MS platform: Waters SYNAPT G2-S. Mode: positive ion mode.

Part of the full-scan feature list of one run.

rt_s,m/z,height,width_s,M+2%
673,518.2896,6.4e3,52,-
673,158.1053,6.2e3,69,-
673,311.2353,5.6e3,25,-
673,528.3291,4.7e3,30,-
673,474.2667,4.5e3,18,-
677,257.1893,1.1e4,27,-
677,135.1170,1.1e4,43,-
677,177.1274,1.1e4,44,-
677,149.1325,9.7e3,39,-
677,163.1119,9.2e3,31,-
677,243.2100,8.7e3,30,-
677,203.1793,8.4e3,48,-
677,217.1583,6.6e3,57,-
677,303.2306,6.1e3,30,-
682,447.3086,1.1e4,39,-
682,441.2977,9.1e3,91,-
686,525.2830,1.1e4,36,-
686,560.2392,1.1e4,18,-
686,297.2201,1.0e4,39,-
686,229.1944,6.8e3,34,-
686,203.1429,6.8e3,48,-
686,405.2769,3.9e3,70,-
686,361.2870,3.0e3,39,-
690,109.1016,6.1e3,91,-
690,249.1843,4.5e3,48,-
690,149.0964,4.2e3,91,-
690,205.1584,4.0e3,57,-
690,533.2816,3.7e3,30,-
690,273.2206,3.2e3,78,-
695,219.1727,1.1e4,14,-
695,485.3236,9.5e3,48,-
698,457.2928,9.3e3,25,-
698,440.2847,4.6e3,21,-
698,540.2790,4.5e3,34,-
698,177.1638,4.4e3,64,-
698,561.2654,4.3e3,34,-
698,118.0655,3.2e3,134,-
703,379.2980,1.2e4,53,-
703,472.3102,1.1e4,60,-
703,410.3122,8.8e3,68,-
